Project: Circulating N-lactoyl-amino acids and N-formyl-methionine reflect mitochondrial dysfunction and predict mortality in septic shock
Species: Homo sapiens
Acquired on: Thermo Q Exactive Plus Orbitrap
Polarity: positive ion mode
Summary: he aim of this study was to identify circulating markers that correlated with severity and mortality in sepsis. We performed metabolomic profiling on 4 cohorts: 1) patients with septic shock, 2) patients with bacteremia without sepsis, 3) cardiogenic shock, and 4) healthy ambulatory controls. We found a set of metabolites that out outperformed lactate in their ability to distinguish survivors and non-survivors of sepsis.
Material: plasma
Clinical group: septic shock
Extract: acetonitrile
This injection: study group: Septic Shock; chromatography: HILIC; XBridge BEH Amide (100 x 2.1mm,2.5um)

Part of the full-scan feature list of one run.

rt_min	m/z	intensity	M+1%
7.23	302.135	9.1e4	-
7.23	199.069	5.0e4	-
7.23	288.088	4.2e4	-
7.23	263.038	4.2e4	-
7.25	251.160	2.2e5	-
7.25	257.180	8.9e4	-
7.25	258.145	6.8e4	-
7.25	156.071	5.0e4	-
7.29	184.073	3.5e5	-
7.29	290.171	2.1e5	-
7.29	239.002	1.3e5	-
7.29	90.055	1.3e5	-
7.29	76.039	7.9e4	-
7.29	111.075	7.5e4	-
7.29	254.976	5.4e4	-
7.29	119.082	4.7e4	-
7.29	297.022	4.5e4	-
7.32	169.058	1.9e5	-
7.32	78.046	6.1e4	-
7.32	156.072	5.7e4	-
7.32	155.043	5.1e4	-
7.32	306.977	5.1e4	-
7.34	304.187	5.5e4	-
7.36	178.059	2.8e5	5
7.36	304.162	1.8e5	-
7.36	279.155	1.2e5	-
7.36	194.033	6.6e4	-
7.38	288.167	6.9e4	-
7.42	184.108	4.3e4	-
7.49	185.033	7.7e4	-
7.53	172.108	7.2e4	-
7.55	188.116	1.1e5	-
7.55	375.224	1.0e5	-
7.55	250.892	6.3e4	-
7.55	71.060	6.0e4	-
7.57	204.148	3.3e5	-
7.57	234.918	1.3e5	-
7.57	158.129	9.5e4	-
7.57	70.065	5.6e4	-
7.57	146.926	4.3e4	-
7.60	168.946	1.5e5	-
7.60	160.902	7.2e4	-
7.60	244.166	6.5e4	-
7.64	144.928	5.2e5	-
7.64	399.145	3.4e5	16
7.64	186.912	1.0e5	-
7.64	142.939	8.7e4	-
7.64	361.020	7.9e4	-
7.64	184.920	7.2e4	-
7.66	357.123	8.3e5	15
7.66	242.642	6.7e4	21
7.70	164.921	1.2e5	-
7.70	258.980	5.3e4	-
7.83	188.140	1.7e5	-
7.83	228.146	4.4e4	-
7.86	88.076	4.6e5	-
7.86	164.930	3.7e5	-
7.86	236.998	1.1e5	-
7.86	279.686	6.9e4	42
7.88	289.151	6.3e4	-
7.90	221.150	2.9e5	9
7.90	242.907	5.2e4	-
7.96	190.132	1.4e5	-
7.96	204.134	8.4e4	-
7.99	74.097	6.2e5	-
7.99	88.076	4.8e5	-
7.99	144.113	1.7e5	-
7.99	174.124	1.4e5	-
7.99	220.926	1.2e5	-
7.99	180.904	1.2e5	-
7.99	78.956	6.8e4	-
7.99	211.117	6.4e4	-
7.99	226.905	4.3e4	-
8.03	175.109	3.0e5	-
8.03	175.108	1.5e5	-
8.03	487.951	4.6e4	-
8.05	205.155	9.4e5	10
8.05	127.098	4.2e5	6
8.05	145.108	7.5e4	-
8.05	253.096	5.1e4	-
8.07	197.101	6.3e5	-
8.07	175.125	3.9e5	-
8.07	70.065	3.0e5	-
8.07	219.083	2.8e5	-
8.07	177.061	1.2e5	-
8.07	218.150	9.7e4	-
8.09	175.129	1.3e5	-
8.09	175.197	1.1e5	-
8.09	213.075	1.1e5	-
8.09	175.096	6.6e4	-
8.09	235.057	6.0e4	-
8.11	246.181	1.1e6	11
8.11	183.110	3.7e5	-
8.11	158.093	3.6e5	8
8.11	123.594	6.3e4	-
8.11	148.109	5.2e4	-
8.11	114.103	4.8e4	-
8.11	89.107	4.5e4	-
8.13	130.098	1.2e6	5
8.13	176.116	1.1e6	6
8.13	88.076	5.3e5	-
8.13	127.098	4.8e5	5
8.13	80.050	3.7e5	-
8.13	162.126	2.9e5	-
8.13	155.079	1.3e5	-
8.13	112.087	1.1e5	-
8.13	157.108	6.9e4	-
8.13	349.230	6.3e4	-
8.13	297.041	5.0e4	-
8.13	73.063	4.5e4	-
8.13	198.104	4.4e4	-
8.15	115.087	9.9e5	-
8.15	191.139	9.1e5	8
8.15	131.090	6.3e5	4
8.15	205.092	4.8e5	9
8.15	102.091	4.6e5	-
8.15	143.118	1.8e5	-
8.15	199.084	1.4e5	-
8.15	252.134	1.2e5	-
8.15	373.180	1.2e5	-
8.15	287.244	1.1e5	-
8.15	74.024	9.7e4	-
8.15	273.080	9.5e4	-
8.15	221.066	9.4e4	-
8.15	98.071	7.5e4	-
8.15	85.076	7.1e4	-
8.15	725.224	6.0e4	-
8.15	146.081	5.7e4	-
8.15	117.102	5.3e4	-
8.15	325.051	5.3e4	-
8.15	176.389	5.1e4	-
8.15	506.130	4.9e4	-
8.15	173.863	4.8e4	-
8.15	293.218	4.2e4	-
8.17	183.110	1.1e6	6
8.17	144.102	5.5e5	-
8.17	85.084	1.9e5	-
8.17	303.069	1.6e5	-
8.17	351.198	1.1e5	-
8.17	175.043	1.0e5	-
8.17	175.144	9.5e4	-
8.17	321.249	8.2e4	-
8.17	98.060	7.5e4	-
8.17	281.087	7.1e4	-
8.17	112.076	6.0e4	-
8.17	149.117	5.8e4	-
8.17	125.107	5.1e4	-
8.17	337.182	4.9e4	-
8.17	160.019	4.8e4	-
8.17	162.250	4.6e4	-
8.19	126.091	4.9e4	-
8.21	113.107	5.0e5	8
8.21	116.107	4.8e5	7
8.21	129.102	3.2e5	-
8.21	99.092	2.4e5	-
8.21	142.086	1.8e5	-
8.21	161.140	1.0e5	-
8.21	239.106	8.5e4	-
8.21	85.065	7.3e4	-
8.21	130.081	7.2e4	-
8.21	245.085	7.0e4	-
8.21	161.105	6.0e4	-
8.21	175.091	5.9e4	-
8.21	528.112	5.6e4	-
8.21	550.094	5.6e4	-
8.21	247.043	5.4e4	-
8.21	144.138	5.3e4	-
8.21	195.121	4.4e4	-
8.24	169.095	1.2e6	6
8.24	191.077	9.1e5	8
8.24	114.092	5.2e5	-
8.24	128.071	2.2e5	-
8.24	207.051	1.3e5	-
8.24	359.164	1.3e5	-
8.24	185.069	1.2e5	-
8.24	289.054	1.2e5	-
8.24	148.110	1.1e5	-
8.24	231.069	9.8e4	-
8.24	130.091	7.1e4	-
8.24	536.079	6.4e4	-
8.24	130.082	6.3e4	-
8.24	190.157	5.7e4	-
8.24	132.091	4.6e4	-
8.24	171.053	4.6e4	-
8.24	463.161	4.5e4	-
8.24	145.105	4.3e4	-
8.26	179.128	8.0e5	21
8.26	357.250	5.9e5	17
8.26	260.197	2.3e5	15
8.26	311.035	9.7e4	-
8.32	115.087	1.1e6	6
8.32	114.066	3.2e5	-
8.32	144.982	2.4e5	-
8.32	514.097	1.1e5	-
8.32	492.114	9.4e4	-
8.32	175.198	5.5e4	-
8.32	101.107	4.7e4	-
8.34	161.123	1.5e5	-
8.38	117.074	2.8e5	-
8.38	147.108	6.8e4	-
8.38	134.094	4.4e4	-
8.38	369.250	4.2e4	-
8.42	185.129	5.5e4	-
8.42	147.119	5.0e4	-
8.42	87.046	4.3e4	-
8.47	110.071	4.4e5	-
8.47	134.101	2.6e5	-
8.47	257.671	4.3e4	-
8.49	163.108	5.1e4	-
8.59	176.142	1.5e5	-
8.59	130.123	1.3e5	-
8.59	197.126	9.6e4	-
8.59	158.118	5.4e4	-
8.59	129.139	4.9e4	-
8.81	298.188	2.7e5	14
8.97	154.061	4.6e4	-
9.00	128.954	6.5e5	-
9.00	756.957	5.2e4	-
9.02	367.991	1.1e6	11
9.02	445.969	6.7e4	-
9.02	509.933	6.5e4	-
9.02	423.987	4.4e4	-
9.02	393.057	4.3e4	-
9.04	88.076	5.4e5	-
9.04	159.149	2.1e5	10
9.04	405.947	1.5e5	18
9.04	712.993	1.3e5	-
9.04	365.996	7.9e4	-
9.04	708.038	7.2e4	-
9.04	691.011	5.2e4	33
9.04	565.927	4.3e4	-
9.06	74.097	6.2e5	-
9.06	104.071	4.1e5	5
9.06	331.054	3.9e5	12
9.06	465.969	1.8e5	13
9.06	214.032	1.4e5	-
9.06	236.096	6.8e4	-
9.08	89.035	1.3e5	-
9.10	344.014	2.5e5	13
9.12	235.093	7.5e5	-
9.12	128.954	6.1e5	-
9.12	389.973	5.5e5	12
9.12	383.965	1.6e5	14
9.12	302.020	1.5e5	10
9.12	363.036	1.1e5	-
9.12	315.061	1.0e5	-
9.12	734.975	9.7e4	-
9.14	443.986	1.5e5	-
9.14	324.002	1.1e5	-
9.14	315.099	1.0e5	-
9.14	471.977	7.6e4	20
9.16	315.095	7.6e4	-
9.21	487.951	1.4e5	14
9.21	315.065	9.4e4	-
9.27	467.951	5.0e4	-
9.50	128.954	6.4e5	-
9.61	161.129	7.2e5	-
9.76	128.954	7.5e5	-
9.98	128.954	7.4e5	-
10.02	147.113	5.8e5	-
10.02	161.129	5.3e5	-
10.20	128.954	7.8e5	-
10.26	154.061	4.2e4	-
10.30	128.954	8.4e5	-
10.30	142.948	6.2e5	-
10.63	128.954	8.5e5	-
10.94	128.954	8.1e5	-
10.94	142.948	6.3e5	-
11.05	175.119	5.1e5	-
11.13	242.908	7.0e4	-
11.18	142.948	6.7e5	-
11.20	158.922	7.6e4	-
11.20	236.899	6.1e4	-
11.37	262.907	1.0e5	-
11.55	220.926	3.0e5	-
11.55	114.066	2.1e5	-
11.61	300.892	9.1e4	-
11.63	340.884	5.7e4	-
11.68	114.066	2.0e5	-
11.74	298.903	5.9e4	-
11.87	142.948	6.2e5	-
12.09	142.948	5.8e5	-
12.11	114.066	2.0e5	-
12.44	114.066	2.0e5	-
12.75	118.086	1.2e6	-
12.75	156.077	5.5e5	-
12.75	215.016	2.5e5	8
12.75	89.107	6.6e4	-
12.81	114.066	2.0e5	-
12.99	72.081	1.2e5	-
13.23	118.086	1.1e6	-
13.23	203.053	8.9e4	-
13.30	108.045	5.6e4	-
13.30	137.133	4.4e4	-
13.43	176.962	2.1e5	-
13.43	126.055	1.3e5	-
13.43	106.069	6.3e4	-
13.43	88.039	4.6e4	-
13.45	84.045	3.9e5	-
13.45	188.092	4.7e4	-
13.45	210.061	4.3e4	-
13.50	103.050	4.5e4	-
13.52	118.086	1.2e6	-
13.52	135.081	2.0e5	-
13.52	136.076	5.2e4	-
13.52	368.002	4.9e4	-
13.54	214.090	2.6e5	-
13.54	276.921	6.6e4	-
13.54	132.075	5.2e4	-
13.56	186.107	4.4e4	-
13.74	198.944	2.1e5	-
13.74	114.066	1.9e5	-
13.74	346.020	1.5e5	-
13.74	144.066	8.2e4	-
13.74	118.050	5.9e4	-
13.74	288.196	4.7e4	-
13.74	118.069	4.7e4	-
13.74	159.970	4.3e4	-
13.76	119.086	1.8e5	-
13.78	180.087	1.1e5	-
13.80	175.985	8.7e4	-
13.80	100.039	7.6e4	-
13.85	290.906	7.8e4	-
13.91	157.975	1.0e5	-
13.94	224.965	1.1e5	-
13.96	218.937	4.3e4	-
14.04	161.024	4.1e5	4
14.04	96.995	5.4e4	-
14.04	286.968	5.0e4	-
14.04	101.060	4.5e4	-
14.07	208.991	1.1e6	2
14.07	254.975	3.5e5	-
14.07	240.000	1.4e5	-
14.07	274.932	1.3e5	-
14.07	209.990	1.0e5	-
14.07	168.998	9.7e4	-
14.07	316.979	6.4e4	-
14.07	256.973	4.7e4	-
14.07	85.029	4.3e4	-
14.11	313.983	1.5e5	16
14.11	174.973	1.2e5	-
14.11	88.058	1.1e5	-
14.11	317.172	8.1e4	-
14.11	124.039	6.9e4	-
14.11	501.199	6.7e4	-
14.11	152.071	5.9e4	-
14.11	333.146	5.1e4	-
14.13	231.066	4.1e5	7
14.13	191.074	2.8e5	7
14.13	318.939	1.9e5	16
14.13	199.009	1.5e5	-
14.13	295.191	1.4e5	-
14.13	259.061	1.0e5	-
14.13	240.998	9.6e4	-
14.13	245.024	7.3e4	-
14.13	250.988	7.0e4	-
14.13	317.943	4.7e4	-
14.13	340.248	4.6e4	-
14.13	122.060	4.5e4	-
14.15	229.051	4.9e5	7
14.15	189.058	2.8e5	8
14.15	165.022	1.3e5	-
14.15	134.118	8.3e4	-
14.15	167.037	8.3e4	-
14.15	247.040	7.2e4	-
14.18	194.118	3.8e5	11
14.18	100.051	4.7e4	-
14.22	156.077	3.1e5	-
14.22	382.200	9.6e4	16
14.22	338.163	8.1e4	-
14.22	409.200	7.0e4	-
14.22	299.258	5.9e4	-
14.22	288.004	5.9e4	-
14.22	311.163	5.2e4	-
14.24	172.133	1.7e5	-
14.24	217.107	1.1e5	-
14.24	185.081	9.8e4	-
14.24	126.066	8.7e4	-
14.24	108.056	7.6e4	-
14.24	223.064	7.4e4	-
14.24	186.149	6.6e4	-
14.24	192.088	6.1e4	-
14.24	202.108	4.8e4	-
14.24	241.070	4.4e4	-
14.24	155.107	4.4e4	-
14.26	339.264	2.4e5	22
14.26	200.165	1.0e5	-
14.26	220.133	6.3e4	-
14.26	109.101	5.6e4	-
14.26	135.067	5.3e4	-
14.26	332.162	4.9e4	-
14.28	120.056	2.3e5	-
14.28	316.189	1.6e5	-
14.28	329.005	1.4e5	-
14.28	327.008	1.3e5	-
14.28	137.071	1.3e5	-
14.28	214.180	1.2e5	-
14.28	173.082	6.8e4	-
14.28	149.082	6.8e4	-
14.28	294.207	6.5e4	-
